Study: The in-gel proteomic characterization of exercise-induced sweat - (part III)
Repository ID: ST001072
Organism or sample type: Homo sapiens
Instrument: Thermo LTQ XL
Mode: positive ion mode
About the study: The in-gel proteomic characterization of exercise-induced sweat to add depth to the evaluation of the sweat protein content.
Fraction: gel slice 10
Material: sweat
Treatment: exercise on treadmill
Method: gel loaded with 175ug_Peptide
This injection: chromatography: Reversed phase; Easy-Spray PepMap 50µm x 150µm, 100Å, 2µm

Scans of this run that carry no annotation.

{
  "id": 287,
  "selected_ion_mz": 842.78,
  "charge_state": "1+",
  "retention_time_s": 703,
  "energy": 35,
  "msms": [[424.96, 11], [512.03, 5], [550.15, 5], [557.03, 8], [560.46, 51], [561.13, 100], [596.68, 6], [612.08, 5], [662.96, 5], [705.76, 84], [706.77, 69], [723.42, 4], [725.39, 5], [727.78, 75], [728.77, 76], [745.46, 12], [746.64, 16], [747.82, 12], [748.91, 47], [759.93, 4], [761.06, 6], [796.69, 14], [806.77, 7], [813.74, 5], [814.67, 4], [823.04, 9], [823.92, 30], [824.72, 34]]
}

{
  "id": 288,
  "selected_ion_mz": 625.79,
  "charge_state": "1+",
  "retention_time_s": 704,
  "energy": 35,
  "msms": [[294.96, 6], [336.94, 7], [352.84, 21], [464.96, 7], [488.97, 50], [489.95, 38], [492.82, 6], [510.13, 19], [510.88, 65], [511.72, 33], [529.48, 9], [530.81, 41], [531.80, 31], [535.83, 9], [539.85, 8], [556.83, 6], [562.91, 8], [579.95, 8], [581.10, 7], [582.63, 7], [584.39, 11], [588.07, 6], [588.79, 15], [589.87, 9], [606.63, 95], [607.79, 100], [608.78, 19], [625.89, 7]]
}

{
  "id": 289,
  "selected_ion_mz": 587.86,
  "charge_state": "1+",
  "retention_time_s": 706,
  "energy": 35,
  "msms": [[316.90, 2], [369.45, 4], [408.67, 2], [438.64, 3], [446.93, 3], [450.83, 2], [451.85, 14], [453.01, 45], [456.90, 3], [457.92, 2], [473.29, 4], [473.97, 12], [474.93, 30], [492.72, 5], [494.06, 7], [494.97, 68], [501.89, 2], [503.76, 3], [511.95, 2], [531.69, 2], [534.89, 3], [543.05, 4], [551.01, 3], [568.98, 7], [570.07, 16], [570.81, 100], [571.79, 25], [587.73, 18]]
}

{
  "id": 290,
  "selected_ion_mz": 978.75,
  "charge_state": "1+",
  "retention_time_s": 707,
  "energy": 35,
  "msms": [[560.93, 100], [570.96, 3], [576.32, 10], [577.14, 9], [696.76, 23], [705.94, 5], [706.98, 4], [747.84, 2], [773.19, 3], [824.75, 2], [842.03, 45], [842.82, 90], [845.59, 5], [847.36, 5], [859.11, 2], [859.88, 6], [863.80, 19], [864.73, 41], [865.76, 3], [869.01, 3], [881.82, 2], [884.22, 10], [884.94, 8], [888.75, 4], [932.73, 10], [960.03, 6], [960.95, 17], [978.52, 5]]
}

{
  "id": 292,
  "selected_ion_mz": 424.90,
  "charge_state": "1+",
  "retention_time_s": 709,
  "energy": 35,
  "msms": [[158.83, 100], [288.87, 3], [305.07, 1], [310.98, 2], [329.92, 2], [330.89, 15], [380.02, 1], [380.93, 1], [387.10, 1], [405.19, 1], [406.15, 8], [406.91, 14]]
}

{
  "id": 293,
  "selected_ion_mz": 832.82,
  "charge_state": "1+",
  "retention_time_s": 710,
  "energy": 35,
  "msms": [[424.40, 1], [425.07, 3], [430.99, 2], [560.14, 2], [560.94, 12], [694.89, 1], [696.32, 23], [696.93, 100], [717.84, 3], [718.78, 9], [736.76, 1], [738.02, 2], [738.85, 12], [756.19, 1], [812.71, 1], [814.04, 6], [814.86, 4]]
}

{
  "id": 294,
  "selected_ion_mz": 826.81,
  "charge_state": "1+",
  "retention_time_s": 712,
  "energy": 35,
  "msms": [[544.86, 3], [554.75, 1], [560.78, 4], [598.74, 1], [611.07, 1], [638.94, 1], [674.78, 1], [689.85, 28], [690.86, 100], [707.62, 3], [708.46, 5], [709.34, 3], [711.87, 9], [712.80, 14], [729.54, 2], [730.56, 2], [731.88, 4], [732.73, 19], [733.47, 1], [749.99, 2], [760.39, 2], [779.87, 1], [780.63, 2], [782.95, 1], [790.80, 2], [806.97, 1], [807.77, 7], [808.89, 15]]
}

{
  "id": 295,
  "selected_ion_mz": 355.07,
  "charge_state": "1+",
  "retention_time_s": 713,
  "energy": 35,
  "msms": [[266.94, 100], [268.94, 2], [285.03, 11], [336.90, 10], [337.97, 1], [339.10, 4]]
}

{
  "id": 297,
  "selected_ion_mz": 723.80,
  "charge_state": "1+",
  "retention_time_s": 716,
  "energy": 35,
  "msms": [[431.06, 24], [433.07, 5], [565.82, 3], [571.50, 7], [586.97, 60], [587.93, 29], [591.98, 4], [602.91, 3], [608.86, 48], [609.81, 100], [611.98, 7], [618.34, 5], [624.19, 6], [626.58, 5], [627.77, 6], [628.96, 18], [629.70, 20], [647.71, 12], [659.92, 5], [661.58, 4], [665.18, 4], [677.78, 9], [680.12, 4], [686.12, 4], [691.74, 5], [704.72, 30], [705.79, 65], [723.61, 7]]
}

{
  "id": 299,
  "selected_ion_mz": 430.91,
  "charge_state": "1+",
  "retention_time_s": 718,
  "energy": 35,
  "msms": [[158.97, 100], [294.93, 19], [316.27, 2], [316.97, 6], [334.16, 1], [334.88, 1], [336.84, 27], [341.22, 3], [342.05, 10], [343.12, 4], [412.09, 4], [412.90, 13], [430.71, 1]]
}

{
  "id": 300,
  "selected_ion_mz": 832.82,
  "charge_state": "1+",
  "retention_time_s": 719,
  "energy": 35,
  "msms": [[424.88, 4], [430.89, 5], [560.78, 9], [696.67, 100], [718.28, 4], [718.95, 8], [738.76, 13], [814.09, 3], [814.84, 5]]
}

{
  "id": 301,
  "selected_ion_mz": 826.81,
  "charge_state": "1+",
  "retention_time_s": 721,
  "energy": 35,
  "msms": [[544.95, 4], [560.84, 5], [689.17, 1], [689.98, 15], [690.87, 100], [693.54, 2], [707.84, 6], [708.53, 8], [711.48, 6], [712.10, 3], [712.82, 17], [730.78, 2], [732.80, 19], [750.61, 3], [780.68, 2], [782.44, 2], [799.13, 1], [806.54, 2], [808.05, 6], [808.71, 17], [809.80, 2], [826.59, 3], [827.19, 1]]
}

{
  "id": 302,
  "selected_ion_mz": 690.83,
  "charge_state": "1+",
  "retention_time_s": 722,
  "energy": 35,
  "msms": [[503.10, 4], [531.00, 2], [554.10, 10], [554.99, 23], [558.96, 2], [572.34, 14], [576.20, 8], [576.94, 13], [584.84, 2], [594.62, 3], [596.74, 100], [605.90, 4], [612.95, 2], [613.75, 4], [614.69, 9], [643.97, 2], [644.86, 3], [646.83, 6], [649.97, 3], [652.44, 2], [654.86, 3], [658.96, 2], [669.91, 3], [670.91, 4], [672.05, 19], [672.83, 32], [673.81, 5], [690.69, 4]]
}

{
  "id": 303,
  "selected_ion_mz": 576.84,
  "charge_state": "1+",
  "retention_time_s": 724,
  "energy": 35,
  "msms": [[439.96, 5], [441.01, 28], [449.92, 4], [457.95, 3], [459.31, 5], [461.85, 11], [462.75, 41], [478.55, 5], [480.18, 11], [480.94, 4], [481.95, 15], [482.91, 76], [488.87, 4], [489.87, 3], [499.39, 5], [513.71, 4], [516.80, 5], [531.11, 9], [532.14, 4], [532.93, 9], [538.94, 4], [540.04, 5], [540.99, 4], [548.99, 5], [557.80, 39], [558.79, 100], [559.81, 25], [576.64, 10]]
}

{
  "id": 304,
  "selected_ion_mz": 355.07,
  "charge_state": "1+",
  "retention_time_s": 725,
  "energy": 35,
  "msms": [[158.98, 1], [240.94, 1], [260.95, 4], [266.92, 100], [268.97, 1], [284.94, 11], [336.86, 11], [339.00, 4], [354.83, 2]]
}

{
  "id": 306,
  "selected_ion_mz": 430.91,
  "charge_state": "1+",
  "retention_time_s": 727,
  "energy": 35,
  "msms": [[158.99, 100], [294.94, 15], [315.88, 1], [316.94, 5], [334.84, 1], [335.90, 1], [337.00, 24], [340.98, 4], [342.06, 7], [343.07, 5], [412.06, 4], [412.82, 12], [430.97, 3]]
}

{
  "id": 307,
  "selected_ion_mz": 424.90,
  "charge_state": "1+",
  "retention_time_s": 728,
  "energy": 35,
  "msms": [[158.91, 100], [289.05, 1], [311.06, 1], [330.85, 18], [348.64, 2], [405.14, 2], [406.10, 9], [406.91, 18], [407.78, 4], [408.71, 1], [424.99, 2]]
}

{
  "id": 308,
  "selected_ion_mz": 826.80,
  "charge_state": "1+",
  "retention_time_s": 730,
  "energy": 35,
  "msms": [[544.83, 3], [554.65, 1], [561.11, 3], [615.11, 1], [688.06, 1], [689.84, 15], [690.93, 100], [693.77, 1], [707.02, 1], [707.95, 6], [708.65, 3], [709.35, 3], [710.76, 1], [711.84, 10], [712.80, 12], [729.91, 2], [730.79, 2], [731.94, 4], [732.76, 18], [750.44, 1], [763.60, 2], [780.58, 3], [782.92, 1], [807.04, 2], [807.90, 9], [808.72, 12], [809.73, 2], [826.71, 3]]
}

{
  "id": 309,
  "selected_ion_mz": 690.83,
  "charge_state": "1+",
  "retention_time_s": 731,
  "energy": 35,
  "msms": [[492.10, 1], [554.22, 10], [554.91, 22], [560.69, 2], [572.13, 3], [572.88, 2], [575.73, 12], [576.94, 19], [594.50, 2], [595.60, 3], [596.82, 100], [597.60, 2], [604.84, 3], [605.95, 2], [613.11, 2], [614.39, 7], [615.06, 1], [627.05, 1], [631.18, 1], [632.54, 3], [642.83, 1], [644.39, 3], [654.96, 2], [670.20, 3], [671.89, 18], [672.86, 25], [673.80, 6], [690.76, 3]]
}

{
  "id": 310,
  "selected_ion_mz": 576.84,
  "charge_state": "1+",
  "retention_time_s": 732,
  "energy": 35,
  "msms": [[281.12, 5], [361.25, 3], [439.07, 3], [440.10, 22], [441.00, 24], [461.60, 9], [462.37, 20], [463.03, 53], [480.96, 8], [481.96, 24], [482.79, 56], [491.89, 8], [500.73, 4], [504.08, 5], [506.94, 3], [514.89, 3], [516.68, 6], [530.87, 3], [531.49, 3], [533.11, 3], [544.99, 3], [549.19, 3], [555.98, 4], [557.18, 6], [558.15, 44], [558.88, 100], [559.94, 12], [576.76, 22]]
}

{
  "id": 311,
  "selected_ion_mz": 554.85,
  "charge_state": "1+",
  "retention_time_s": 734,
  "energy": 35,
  "msms": [[412.38, 3], [418.79, 31], [424.93, 3], [440.58, 19], [441.25, 7], [457.44, 3], [458.91, 3], [460.41, 35], [461.08, 62], [462.90, 3], [469.06, 6], [478.53, 11], [490.97, 3], [507.98, 5], [510.17, 9], [511.11, 5], [513.82, 4], [517.00, 3], [519.01, 3], [522.77, 4], [524.14, 3], [527.89, 4], [528.54, 3], [534.09, 4], [535.74, 36], [536.91, 100], [537.85, 12], [554.89, 5]]
}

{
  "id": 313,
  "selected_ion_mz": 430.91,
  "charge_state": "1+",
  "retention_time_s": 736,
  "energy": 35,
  "msms": [[158.93, 100], [164.86, 1], [294.87, 20], [316.39, 1], [317.05, 3], [336.84, 30], [340.93, 4], [341.95, 10], [342.95, 6], [359.27, 1], [412.03, 4], [412.90, 16], [413.94, 1], [430.98, 4]]
}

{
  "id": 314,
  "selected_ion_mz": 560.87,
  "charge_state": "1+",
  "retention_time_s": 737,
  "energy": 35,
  "msms": [[158.97, 29], [295.00, 3], [359.23, 4], [424.24, 21], [424.89, 80], [429.19, 3], [445.92, 12], [446.92, 18], [448.64, 4], [463.03, 3], [466.25, 39], [466.95, 64], [467.82, 8], [475.90, 3], [484.61, 4], [485.69, 3], [489.03, 3], [497.09, 3], [497.92, 4], [515.09, 4], [516.73, 7], [522.72, 3], [524.83, 7], [540.26, 4], [541.80, 38], [542.76, 100], [543.89, 8], [560.69, 21]]
}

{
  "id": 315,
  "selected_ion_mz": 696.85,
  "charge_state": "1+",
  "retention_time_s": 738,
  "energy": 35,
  "msms": [[560.82, 100], [582.94, 4], [602.10, 2], [602.90, 5], [678.09, 2], [678.84, 6], [696.68, 1]]
}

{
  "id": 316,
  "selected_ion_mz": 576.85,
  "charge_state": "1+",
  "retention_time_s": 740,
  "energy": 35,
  "msms": [[310.89, 6], [355.08, 3], [415.68, 3], [439.09, 4], [439.87, 9], [440.90, 41], [461.01, 3], [462.02, 24], [462.83, 71], [463.79, 4], [479.79, 6], [480.70, 6], [481.82, 17], [482.82, 66], [484.86, 4], [500.11, 10], [531.02, 5], [533.05, 8], [533.78, 3], [538.97, 4], [540.97, 9], [541.99, 3], [555.99, 3], [557.11, 12], [557.92, 20], [558.89, 100], [560.00, 7], [576.85, 15]]
}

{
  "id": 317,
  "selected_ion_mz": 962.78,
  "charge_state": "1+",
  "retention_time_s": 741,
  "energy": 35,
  "msms": [[560.97, 2], [690.88, 3], [826.24, 15], [826.88, 100], [847.70, 1], [848.77, 4], [868.86, 7], [944.57, 3]]
}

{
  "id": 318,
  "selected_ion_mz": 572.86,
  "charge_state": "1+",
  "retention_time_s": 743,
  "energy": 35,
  "msms": [[422.81, 1], [434.07, 1], [436.96, 38], [457.30, 1], [458.82, 45], [459.99, 2], [476.78, 4], [477.88, 4], [478.82, 23], [479.83, 3], [485.04, 3], [493.00, 3], [496.81, 4], [497.72, 1], [501.12, 1], [508.40, 1], [526.69, 1], [527.87, 1], [529.05, 2], [532.03, 1], [536.69, 2], [537.32, 1], [552.87, 4], [554.79, 100], [555.86, 8], [572.74, 9]]
}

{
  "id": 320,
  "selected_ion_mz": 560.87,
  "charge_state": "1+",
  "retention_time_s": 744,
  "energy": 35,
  "msms": [[159.00, 22], [357.11, 2], [401.50, 2], [421.76, 2], [424.20, 11], [424.89, 49], [445.76, 4], [446.94, 13], [464.91, 3], [466.10, 11], [466.91, 82], [483.99, 2], [484.73, 5], [497.81, 3], [506.56, 3], [514.14, 3], [515.18, 5], [516.83, 2], [523.19, 2], [524.89, 3], [531.09, 3], [532.43, 2], [536.04, 3], [540.91, 5], [542.04, 36], [542.89, 100], [543.85, 5], [561.15, 8]]
}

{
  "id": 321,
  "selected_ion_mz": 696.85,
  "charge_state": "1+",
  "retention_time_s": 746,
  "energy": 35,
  "msms": [[560.34, 16], [560.98, 100], [582.08, 2], [582.93, 4], [602.79, 9], [678.07, 3], [678.78, 8], [696.91, 2]]
}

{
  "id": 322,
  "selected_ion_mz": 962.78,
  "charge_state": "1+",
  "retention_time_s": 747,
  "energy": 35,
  "msms": [[555.05, 1], [560.74, 2], [690.97, 2], [826.80, 100], [844.63, 2], [847.84, 3], [848.79, 5], [866.75, 1], [868.76, 6], [916.22, 1], [944.72, 3]]
}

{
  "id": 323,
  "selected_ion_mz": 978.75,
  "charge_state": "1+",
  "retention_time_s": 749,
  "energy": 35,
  "msms": [[560.41, 14], [561.04, 42], [575.61, 3], [577.00, 6], [645.81, 5], [696.84, 8], [705.75, 2], [706.75, 11], [746.23, 3], [840.71, 4], [841.62, 27], [842.72, 100], [853.00, 3], [860.38, 8], [863.75, 14], [864.81, 41], [883.03, 2], [884.36, 17], [885.04, 11], [892.66, 4], [893.69, 4], [902.61, 3], [931.59, 7], [932.63, 3], [942.65, 3], [950.91, 3], [959.59, 8], [960.64, 11]]
}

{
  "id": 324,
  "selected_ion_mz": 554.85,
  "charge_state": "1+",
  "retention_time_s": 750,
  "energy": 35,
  "msms": [[159.24, 2], [324.99, 3], [417.08, 4], [417.98, 6], [418.98, 14], [422.93, 2], [424.93, 4], [436.88, 2], [439.84, 8], [440.97, 11], [459.01, 2], [460.39, 28], [461.00, 52], [465.19, 3], [469.09, 4], [475.81, 2], [478.19, 15], [478.88, 5], [490.73, 2], [509.09, 4], [510.94, 8], [516.85, 3], [518.81, 5], [535.13, 5], [535.98, 22], [536.90, 100], [538.09, 5], [554.81, 10]]
}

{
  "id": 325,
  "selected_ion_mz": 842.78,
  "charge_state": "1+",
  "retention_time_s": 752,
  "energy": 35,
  "msms": [[424.57, 4], [560.92, 93], [562.03, 5], [592.94, 7], [705.75, 49], [706.77, 100], [709.44, 10], [710.56, 8], [724.57, 5], [727.10, 5], [727.83, 40], [728.74, 97], [729.85, 4], [745.60, 12], [746.84, 13], [748.09, 19], [748.87, 27], [756.71, 5], [757.66, 10], [796.82, 8], [798.03, 4], [798.80, 6], [804.83, 4], [806.61, 8], [823.78, 62], [824.68, 89], [825.69, 5], [842.66, 15]]
}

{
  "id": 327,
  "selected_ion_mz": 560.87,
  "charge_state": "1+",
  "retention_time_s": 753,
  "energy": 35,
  "msms": [[158.99, 16], [236.80, 2], [288.81, 2], [394.88, 2], [406.90, 3], [423.98, 14], [424.82, 52], [445.09, 2], [446.16, 13], [447.09, 21], [450.88, 2], [465.44, 4], [466.86, 100], [467.83, 4], [476.02, 2], [484.43, 6], [487.64, 2], [500.95, 2], [516.19, 4], [518.24, 5], [519.60, 4], [522.75, 3], [524.87, 4], [540.65, 6], [541.71, 28], [542.82, 98], [543.79, 3], [560.87, 26]]
}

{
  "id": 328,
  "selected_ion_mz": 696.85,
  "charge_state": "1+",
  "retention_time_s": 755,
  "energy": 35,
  "msms": [[560.39, 21], [561.01, 100], [581.94, 2], [582.87, 5], [602.81, 12], [677.91, 2], [678.77, 9], [696.67, 2]]
}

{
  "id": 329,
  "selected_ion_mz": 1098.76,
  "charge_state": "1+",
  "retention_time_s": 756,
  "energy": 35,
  "msms": [[560.92, 2], [690.87, 4], [696.88, 1], [826.65, 19], [962.57, 100], [983.82, 3], [984.76, 6], [1004.52, 3], [1079.90, 3], [1080.66, 3]]
}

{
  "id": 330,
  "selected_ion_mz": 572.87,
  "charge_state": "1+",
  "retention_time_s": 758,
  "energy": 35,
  "msms": [[342.66, 2], [436.44, 8], [437.06, 32], [457.79, 7], [459.03, 38], [460.96, 1], [475.68, 2], [476.65, 4], [477.86, 3], [478.78, 20], [479.88, 2], [488.07, 3], [494.95, 1], [496.30, 2], [499.81, 2], [500.95, 1], [509.98, 1], [515.15, 1], [518.91, 1], [528.82, 3], [531.97, 2], [536.35, 3], [537.05, 2], [544.76, 1], [552.72, 5], [554.77, 100], [555.74, 10], [572.61, 15]]
}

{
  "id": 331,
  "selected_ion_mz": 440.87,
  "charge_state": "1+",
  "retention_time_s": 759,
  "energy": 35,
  "msms": [[158.89, 37], [161.15, 1], [246.09, 2], [303.97, 6], [305.06, 9], [316.21, 2], [322.44, 2], [325.81, 17], [326.87, 4], [333.17, 2], [342.92, 1], [343.78, 2], [345.09, 5], [346.04, 9], [347.04, 15], [355.09, 4], [355.81, 1], [368.10, 1], [381.63, 4], [396.05, 3], [397.07, 2], [405.00, 4], [420.01, 4], [421.17, 10], [421.99, 51], [422.85, 100], [423.90, 10], [440.67, 8]]
}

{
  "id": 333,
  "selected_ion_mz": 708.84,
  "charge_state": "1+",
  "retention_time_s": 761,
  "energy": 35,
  "msms": [[424.69, 4], [436.99, 9], [520.98, 7], [571.33, 5], [572.74, 66], [573.79, 6], [576.94, 4], [583.11, 7], [593.06, 6], [593.95, 39], [594.91, 28], [612.87, 8], [614.75, 100], [615.70, 4], [623.81, 11], [632.26, 13], [633.10, 6], [636.97, 4], [650.44, 4], [662.83, 7], [663.87, 3], [664.80, 3], [672.39, 11], [673.08, 6], [689.15, 6], [690.02, 25], [690.83, 84], [691.81, 19]]
}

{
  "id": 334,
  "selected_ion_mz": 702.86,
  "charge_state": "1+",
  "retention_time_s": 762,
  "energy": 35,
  "msms": [[294.85, 25], [430.42, 2], [431.07, 7], [566.26, 42], [566.93, 100], [588.07, 8], [588.91, 38], [590.69, 2], [605.75, 2], [606.72, 11], [608.18, 8], [608.92, 43], [609.72, 4], [617.75, 3], [626.52, 9], [630.53, 2], [639.55, 2], [640.65, 4], [650.71, 3], [656.70, 4], [658.82, 2], [664.71, 3], [666.86, 4], [682.80, 6], [684.16, 23], [684.85, 90], [685.75, 3], [702.62, 10]]
}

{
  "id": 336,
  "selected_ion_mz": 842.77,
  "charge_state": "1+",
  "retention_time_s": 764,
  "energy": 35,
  "msms": [[560.42, 19], [561.06, 71], [570.85, 5], [705.23, 22], [705.98, 67], [706.85, 79], [709.69, 6], [710.58, 6], [724.82, 7], [727.75, 76], [728.71, 87], [745.90, 9], [746.77, 9], [748.01, 27], [748.81, 39], [756.64, 9], [757.89, 5], [778.60, 9], [795.82, 7], [796.90, 16], [798.76, 5], [805.82, 7], [806.86, 9], [823.05, 7], [823.96, 65], [824.78, 100], [825.77, 8], [842.65, 23]]
}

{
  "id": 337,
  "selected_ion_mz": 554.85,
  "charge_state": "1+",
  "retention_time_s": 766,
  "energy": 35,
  "msms": [[332.75, 3], [418.04, 11], [419.02, 23], [436.49, 6], [439.71, 3], [440.89, 25], [451.15, 3], [458.82, 2], [460.75, 84], [468.97, 4], [469.75, 3], [478.53, 17], [492.01, 3], [492.81, 2], [496.68, 4], [497.30, 4], [509.31, 4], [510.91, 4], [517.22, 4], [518.03, 2], [518.92, 9], [520.24, 2], [533.83, 2], [534.85, 7], [536.09, 22], [536.90, 100], [537.79, 9], [554.95, 11]]
}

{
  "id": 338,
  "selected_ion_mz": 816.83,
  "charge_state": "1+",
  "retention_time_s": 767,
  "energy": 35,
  "msms": [[430.99, 20], [544.34, 8], [544.99, 43], [588.95, 4], [662.92, 5], [679.68, 18], [680.84, 100], [691.03, 9], [701.79, 35], [702.84, 81], [719.86, 8], [720.86, 7], [721.71, 12], [722.86, 52], [723.80, 5], [730.51, 4], [731.45, 5], [740.51, 8], [752.64, 7], [753.82, 4], [770.50, 6], [780.64, 5], [796.87, 5], [798.20, 60], [798.86, 83], [799.76, 10], [816.54, 27], [817.18, 4]]
}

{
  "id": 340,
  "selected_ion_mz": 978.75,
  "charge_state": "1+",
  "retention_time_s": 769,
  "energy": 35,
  "msms": [[560.29, 4], [560.92, 33], [562.59, 5], [576.80, 9], [696.64, 20], [727.16, 5], [771.00, 4], [797.61, 4], [816.47, 7], [820.83, 3], [841.90, 51], [842.90, 100], [863.96, 41], [864.82, 35], [881.63, 4], [882.74, 6], [883.76, 4], [884.76, 30], [892.77, 5], [893.59, 13], [902.80, 17], [905.96, 3], [915.61, 7], [920.40, 5], [934.02, 4], [960.18, 44], [960.96, 4], [978.57, 4]]
}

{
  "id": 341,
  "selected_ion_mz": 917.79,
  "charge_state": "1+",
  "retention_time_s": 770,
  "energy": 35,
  "msms": [[509.86, 7], [560.85, 13], [644.71, 4], [645.93, 17], [666.80, 3], [696.83, 6], [735.42, 3], [763.00, 3], [769.80, 3], [780.95, 37], [781.79, 100], [799.59, 3], [802.81, 30], [803.76, 56], [804.39, 2], [820.49, 5], [821.52, 15], [822.77, 7], [823.72, 21], [832.51, 12], [854.57, 2], [870.84, 3], [871.85, 5], [881.63, 4], [897.56, 3], [898.99, 28], [899.80, 44], [917.60, 6]]
}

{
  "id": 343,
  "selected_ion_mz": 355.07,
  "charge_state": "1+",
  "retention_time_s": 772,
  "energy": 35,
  "msms": [[158.96, 1], [260.89, 1], [266.93, 100], [284.33, 1], [284.98, 7], [336.81, 11], [337.94, 1], [339.08, 4]]
}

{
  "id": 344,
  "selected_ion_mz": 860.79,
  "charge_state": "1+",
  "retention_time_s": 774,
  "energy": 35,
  "msms": [[430.84, 3], [566.58, 3], [578.68, 4], [588.77, 10], [639.54, 4], [723.83, 29], [724.89, 72], [741.57, 3], [742.77, 4], [745.73, 64], [746.74, 70], [763.90, 9], [764.77, 11], [765.72, 13], [766.84, 32], [775.67, 13], [784.73, 4], [797.97, 5], [806.76, 5], [813.69, 4], [814.73, 8], [816.27, 7], [824.75, 11], [840.51, 7], [841.82, 61], [842.70, 100], [843.61, 6], [860.76, 10]]
}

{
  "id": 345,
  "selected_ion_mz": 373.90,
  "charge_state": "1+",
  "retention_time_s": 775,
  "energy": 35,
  "msms": [[107.93, 5], [158.87, 7], [236.97, 3], [258.83, 4], [260.04, 21], [276.30, 3], [277.67, 6], [278.97, 13], [279.85, 26], [280.90, 3], [284.01, 3], [286.01, 3], [300.10, 4], [301.35, 4], [311.12, 5], [316.99, 9], [327.97, 6], [329.02, 6], [333.07, 7], [338.19, 4], [347.05, 3], [353.38, 7], [354.87, 66], [355.76, 100], [356.95, 21], [358.19, 14], [359.04, 3], [374.01, 13]]
}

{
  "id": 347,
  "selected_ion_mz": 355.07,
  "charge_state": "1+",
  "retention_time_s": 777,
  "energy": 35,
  "msms": [[158.98, 2], [260.93, 3], [266.93, 100], [269.11, 1], [284.95, 13], [336.85, 12], [337.86, 2], [339.02, 4], [354.83, 2]]
}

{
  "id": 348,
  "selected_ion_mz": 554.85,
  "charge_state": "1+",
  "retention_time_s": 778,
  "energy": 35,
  "msms": [[417.96, 6], [419.04, 27], [424.88, 9], [436.81, 3], [440.06, 7], [440.90, 19], [459.83, 9], [460.82, 73], [461.77, 3], [464.16, 3], [467.06, 3], [468.89, 4], [469.92, 3], [477.25, 3], [478.51, 13], [483.09, 3], [491.65, 5], [495.66, 3], [500.91, 3], [509.96, 5], [510.95, 5], [518.27, 3], [519.06, 6], [534.66, 13], [535.77, 24], [536.77, 100], [537.86, 10], [554.75, 14]]
}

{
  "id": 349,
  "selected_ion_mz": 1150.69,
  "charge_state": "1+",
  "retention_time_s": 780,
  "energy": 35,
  "msms": [[577.16, 2], [743.09, 2], [748.30, 2], [749.02, 1], [800.84, 2], [867.87, 2], [877.70, 5], [878.59, 4], [884.87, 2], [920.18, 4], [938.22, 3], [942.39, 2], [946.56, 3], [1012.48, 7], [1013.73, 39], [1014.61, 100], [1015.43, 2], [1032.52, 4], [1035.71, 19], [1036.71, 11], [1054.34, 4], [1055.60, 2], [1056.74, 20], [1106.49, 4], [1114.40, 2], [1131.39, 8], [1132.66, 10], [1150.31, 3]]
}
